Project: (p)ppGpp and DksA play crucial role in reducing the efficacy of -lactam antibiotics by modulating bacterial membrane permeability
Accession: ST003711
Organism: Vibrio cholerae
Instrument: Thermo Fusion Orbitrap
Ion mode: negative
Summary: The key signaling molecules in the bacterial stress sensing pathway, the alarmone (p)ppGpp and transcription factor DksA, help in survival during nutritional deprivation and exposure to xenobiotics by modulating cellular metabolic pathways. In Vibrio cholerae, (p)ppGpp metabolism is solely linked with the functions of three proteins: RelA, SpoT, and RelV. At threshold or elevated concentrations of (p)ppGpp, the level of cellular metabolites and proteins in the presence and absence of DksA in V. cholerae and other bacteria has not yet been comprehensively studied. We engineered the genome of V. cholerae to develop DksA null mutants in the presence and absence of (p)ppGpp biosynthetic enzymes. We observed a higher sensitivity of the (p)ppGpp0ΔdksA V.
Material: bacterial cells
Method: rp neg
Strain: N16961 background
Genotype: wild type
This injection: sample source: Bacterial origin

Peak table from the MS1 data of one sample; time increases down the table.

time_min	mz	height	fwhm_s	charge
1.79	175.9686	6.6e3	27	-
1.79	378.9186	5.9e3	37	-
1.79	292.9882	5.7e3	7	-
1.79	397.9224	5.1e3	14	-
1.79	443.8312	4.1e3	27	-
1.79	410.8125	3.8e3	16	-
1.79	135.0505	3.7e3	7	-
1.79	178.9490	3.7e3	25	-
1.79	106.9435	3.4e3	23	-
1.79	327.8774	3.1e3	25	-
1.82	275.8798	2.7e4	50	-
1.82	371.9011	2.1e4	50	-
1.82	191.9462	1.8e4	48	-
1.82	307.8907	1.2e4	51	-
1.82	219.8627	8.8e3	23	-
1.82	148.9700	7.0e3	64	-
1.82	223.9021	6.1e3	25	-
1.82	209.9491	4.8e3	42	-
1.82	327.9209	3.8e3	32	-
1.82	112.0038	3.4e3	12	-
1.82	147.9412	3.3e3	21	-
1.82	170.9438	3.3e3	18	-
1.82	74.0245	3.2e3	11	-
1.85	160.0614	3.6e4	9	-
1.85	116.0352	2.9e4	156	-
1.85	307.8562	2.3e4	53	-
1.85	91.0140	1.6e4	44	-
1.85	443.8656	5.2e3	46	-
1.88	288.1203	1.0e4	11	-
1.88	276.9783	8.3e3	9	-
1.88	377.8961	7.8e3	9	-
1.88	488.8288	5.8e3	41	-
1.88	367.9065	5.5e3	18	-
1.88	141.0192	4.2e3	16	-
1.88	152.9253	3.0e3	21	-
1.88	587.0299	2.9e3	12	-
1.91	172.9622	3.2e4	11	-
1.91	277.9368	2.6e4	9	-
1.91	199.8050	2.5e4	39	-
1.91	327.9138	1.7e4	11	-
1.91	244.9617	1.6e4	11	-
1.91	337.8536	1.5e4	9	-
1.91	214.9285	1.4e4	9	-
1.91	272.9607	1.4e4	9	-
1.91	285.8741	1.2e4	11	-
1.91	355.9141	1.2e4	11	-
1.91	279.8395	9.7e3	9	-
1.91	133.0505	8.9e3	7	-
1.91	174.9591	8.9e3	7	-
1.91	395.9012	7.5e3	12	-
1.91	262.9346	7.4e3	9	-
1.91	295.9046	6.6e3	48	-
1.91	204.9730	6.5e3	9	-
1.91	312.9491	6.3e3	9	-
1.91	298.9102	6.0e3	7	-
1.91	234.9626	5.7e3	9	-
1.91	350.9034	5.1e3	7	-
1.91	328.9216	5.1e3	11	-
1.91	267.9689	4.9e3	9	-
1.91	376.8538	4.6e3	11	-
1.91	240.9498	4.4e3	9	-
1.91	373.9192	4.2e3	9	-
1.91	212.9806	4.0e3	9	-
1.91	279.9247	2.5e3	7	-
1.94	277.8424	3.5e4	9	-
1.94	275.8453	3.4e4	9	-
1.94	252.9968	2.9e4	9	-
1.94	161.0090	2.4e4	11	-
1.94	231.0147	2.4e4	9	-
1.94	250.9787	2.0e4	11	-
1.94	335.8566	2.0e4	9	-
1.94	248.9834	1.1e4	11	-
1.94	287.8712	1.0e4	9	-
1.94	260.9341	1.0e4	11	-
1.94	296.9147	9.8e3	11	-
1.94	301.9375	7.6e3	7	-
1.94	326.9609	7.3e3	9	-
1.94	282.9161	6.7e3	7	-
1.94	345.8854	6.5e3	11	-
1.94	320.8644	6.0e3	78	-
1.94	173.5502	5.7e3	14	-
1.94	340.9471	5.2e3	18	-
1.94	289.9505	5.1e3	11	-
1.94	297.9004	4.8e3	19	-
1.94	342.8251	4.4e3	48	-
1.94	270.9654	4.3e3	11	-
1.94	324.8463	4.1e3	30	-
1.94	159.8937	3.2e3	25	-
1.97	240.8764	6.9e3	9	-
1.97	186.8976	5.9e3	106	-
1.97	283.9133	4.9e3	42	-
1.97	194.8556	4.1e3	27	-
1.97	118.9322	3.4e3	44	-
1.97	172.8303	3.2e3	19	-
2.00	258.9161	2.5e4	65	-
2.00	248.9606	2.2e4	44	-
2.00	159.0298	2.0e4	18	-
2.00	353.8962	1.4e4	51	-
2.00	356.8307	9.7e3	51	-
2.00	161.8497	8.1e3	48	-
